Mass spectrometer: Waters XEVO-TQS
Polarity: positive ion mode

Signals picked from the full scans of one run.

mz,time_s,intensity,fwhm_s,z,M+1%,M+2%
535.437,475,5.6e6,25,-,-,-
562.513,478,7.7e6,117,-,-,-
540.046,478,7.6e6,73,-,-,-
139.561,478,6.6e6,32,-,-,-
606.616,478,6.5e6,35,-,-,-
711.398,478,5.8e6,76,-,-,-
711.462,478,5.2e6,32,-,-,-
650.462,481,6.5e6,28,-,-,-
474.050,481,6.4e6,32,-,-,-
446.589,484,8.3e6,89,-,-,-
563.922,484,6.3e6,28,-,-,-
539.918,484,6.3e6,25,-,-,-
605.976,484,6.0e6,32,-,-,-
564.434,487,6.1e6,41,-,-,-
797.871,490,9.3e6,512,-,-,-
798.575,490,8.7e6,242,-,-,-
798.639,490,7.2e6,140,-,-,-
579.156,490,6.4e6,90,-,-,-
667.104,494,6.9e6,16,-,-,-
583.829,494,6.8e6,51,-,-,-
709.541,494,6.1e6,25,-,-,-
388.208,494,5.5e6,19,-,-,-
326.305,494,5.3e6,22,-,-,-
117.793,497,1.9e7,158,-,-,-
752.426,497,6.8e6,28,-,-,-
584.725,497,6.1e6,47,-,-,-
606.424,500,8.2e6,19,-,-,-
622.938,500,7.5e6,74,-,-,-
608.088,500,7.2e6,83,-,-,-
628.443,500,6.7e6,32,-,-,-
583.893,500,6.7e6,22,-,-,-
652.190,500,6.3e6,89,-,-,-
520.138,500,5.9e6,45,-,-,-
606.104,500,5.1e6,22,-,-,-
139.625,503,8.7e6,120,-,-,-
798.831,503,6.8e6,44,-,-,-
606.552,503,6.3e6,45,-,-,-
623.323,503,6.1e6,13,-,-,-
240.522,503,5.2e6,25,-,-,-
577.620,506,7.9e6,90,-,-,-
623.259,506,7.8e6,69,-,-,-
622.875,506,7.1e6,105,-,-,-
606.168,506,6.9e6,66,-,-,-
578.900,506,6.9e6,79,-,-,-
652.062,506,6.5e6,52,-,-,-
754.730,506,6.2e6,13,-,-,-
118.113,509,2.1e7,162,-,-,-
117.857,509,1.7e7,164,-,-,-
117.665,509,1.1e7,272,-,-,-
534.733,509,7.8e6,87,-,-,-
579.284,509,7.1e6,55,-,-,-
117.729,513,1.4e7,287,-,-,-
578.708,513,9.8e6,246,-,-,-
584.597,513,8.5e6,70,-,-,-
564.114,513,8.0e6,147,-,-,-
564.178,513,7.6e6,117,-,-,-
628.379,513,7.4e6,73,-,-,-
539.918,513,7.2e6,22,-,-,-
711.334,513,6.8e6,16,-,-,-
798.447,516,9.7e6,303,-,-,-
534.861,516,7.6e6,35,-,-,-
623.131,516,7.5e6,131,-,-,-
579.348,516,7.1e6,57,-,-,-
518.090,516,6.9e6,23,-,-,-
754.795,516,6.6e6,41,-,-,-
490.693,516,6.3e6,51,-,-,-
535.437,516,6.1e6,33,-,-,-
118.177,519,2.2e7,158,-,-,-
118.369,519,1.5e7,165,-,-,-
798.063,519,1.2e7,623,-,-,-
797.935,519,9.4e6,209,-,-,-
753.706,519,8.1e6,89,-,-,-
520.267,519,7.5e6,54,-,-,-
623.194,519,7.2e6,33,-,-,-
564.242,519,7.2e6,126,-,-,-
402.611,519,6.5e6,16,-,-,-
535.053,519,6.5e6,41,-,-,-
652.126,519,6.3e6,57,-,-,-
563.858,519,5.9e6,38,-,-,-
117.985,522,2.2e7,164,-,-,-
118.049,522,2.1e7,162,-,-,-
117.921,522,2.0e7,162,-,-,-
798.255,522,1.2e7,563,-,-,-
446.525,522,9.4e6,202,-,-,-
445.693,522,8.9e6,155,-,-,-
564.306,522,8.2e6,90,-,-,-
118.433,522,7.9e6,96,-,-,-
578.836,522,7.6e6,152,-,-,-
622.810,522,7.6e6,123,-,-,-
579.028,522,6.5e6,95,-,-,-
534.797,522,6.3e6,42,-,-,-
628.635,522,5.6e6,28,-,-,-
651.998,522,5.5e6,26,-,-,-
150.253,525,2.9e7,60,-,-,-
149.868,525,2.9e7,60,-,-,-
149.932,525,2.8e7,82,-,-,-
150.060,525,2.7e7,69,-,-,-
149.804,525,2.7e7,72,-,-,-
149.676,525,2.0e7,56,-,-,-
445.757,525,1.1e7,208,-,-,-
489.669,525,1.1e7,347,-,-,-
621.658,525,9.4e6,208,-,-,-
798.703,525,7.5e6,83,-,-,-
578.772,525,7.5e6,114,-,-,-
608.280,525,7.5e6,128,-,-,-
563.986,525,7.3e6,79,-,-,-
564.050,525,7.2e6,57,-,-,-
623.067,525,7.1e6,57,-,-,-
666.848,525,7.0e6,105,-,-,-
607.960,525,6.8e6,71,-,-,-
665.632,525,6.7e6,39,-,-,-
534.989,525,6.4e6,45,-,-,-
667.104,525,6.2e6,20,-,-,-
666.976,525,6.1e6,41,-,-,-
490.885,525,5.6e6,39,-,-,-
667.232,525,5.5e6,38,-,-,-
149.996,528,3.0e7,63,-,-,-
150.125,528,2.9e7,60,-,-,-
150.317,528,2.9e7,60,-,-,-
150.189,528,2.8e7,60,-,-,-
149.740,528,2.3e7,69,-,-,-
150.381,528,2.1e7,72,-,-,-
150.445,528,1.2e7,85,-,-,-
149.612,528,1.2e7,75,-,-,-
798.383,528,1.1e7,509,-,-,-
533.645,528,8.9e6,164,-,-,-
622.682,528,8.8e6,173,-,-,-
622.746,528,8.4e6,70,-,-,-
797.807,528,8.2e6,149,-,-,-
490.629,528,7.7e6,149,-,-,-
578.964,528,7.2e6,57,-,-,-
608.152,528,7.1e6,128,-,-,-
754.666,528,7.0e6,155,-,-,-
579.092,528,7.0e6,98,-,-,-
797.743,528,6.9e6,35,-,-,-
608.408,528,6.8e6,58,-,-,-
358.057,528,6.5e6,54,-,-,-
534.925,528,6.3e6,32,-,-,-
535.117,528,6.2e6,57,-,-,-
139.113,528,6.0e6,26,-,-,-
118.305,532,1.9e7,158,-,-,-
534.669,532,8.6e6,243,-,-,-
535.181,532,8.4e6,30,-,-,-
608.344,532,6.7e6,45,-,-,-
628.123,532,6.7e6,51,-,-,-
623.002,532,6.6e6,61,-,-,-
535.373,532,6.5e6,45,-,-,-
358.121,532,6.3e6,35,-,-,-
607.832,532,6.0e6,17,-,-,-
752.426,532,5.7e6,26,-,-,-
623.323,532,5.3e6,20,-,-,-
427.897,536,3.7e7,16,-,-,-
427.769,536,3.3e7,16,-,-,-
427.513,536,2.4e7,16,-,-,-
118.241,536,2.0e7,173,-,-,-
666.784,536,9.7e6,73,-,-,-
666.912,536,6.5e6,26,-,-,-
667.168,536,6.3e6,73,-,-,-
539.790,536,6.0e6,45,-,-,-
666.656,539,1.1e7,642,-,-,-
608.024,539,7.7e6,120,-,-,-
156.079,539,7.1e6,18,-,-,-
401.715,539,7.0e6,95,-,-,-
651.934,539,6.4e6,30,-,-,-
474.498,548,6.1e6,26,-,-,-
606.424,551,6.8e6,31,-,-,-
683.874,559,2.1e7,59,-,-,-
684.066,559,2.0e7,47,-,-,-
684.002,559,1.9e7,97,-,-,-
683.746,559,1.8e7,100,-,-,-
683.682,559,1.8e7,88,-,-,-
683.810,559,1.7e7,100,-,-,-
684.195,559,1.6e7,97,-,-,-
685.027,559,1.5e7,43,-,-,-
684.387,559,1.4e7,50,-,-,-
684.322,559,1.4e7,72,-,-,-
684.643,559,1.3e7,28,-,-,-
685.091,559,1.2e7,56,-,-,-
685.859,559,1.1e7,15,-,-,-
685.923,559,1.1e7,21,-,-,-
685.987,559,1.1e7,18,-,-,-
683.490,559,9.8e6,28,-,-,-
685.219,559,9.5e6,21,-,-,-
685.603,559,9.3e6,18,-,-,-
686.115,559,9.2e6,15,-,-,-
684.130,563,1.8e7,34,-,-,-
683.938,563,1.8e7,24,-,-,-
683.618,563,1.5e7,56,-,-,-
684.258,563,1.5e7,100,-,-,-
684.835,563,1.4e7,62,-,-,-
683.554,563,1.3e7,81,-,-,-
684.450,563,1.3e7,78,-,-,-
684.514,563,1.2e7,69,-,-,-
684.899,563,1.2e7,43,-,-,-
685.155,563,1.2e7,28,-,-,-
684.963,563,1.2e7,56,-,-,-
684.706,563,1.2e7,72,-,-,-
684.771,563,1.1e7,31,-,-,-
684.579,563,1.0e7,59,-,-,-
758.059,566,2.0e7,22,-,-,-
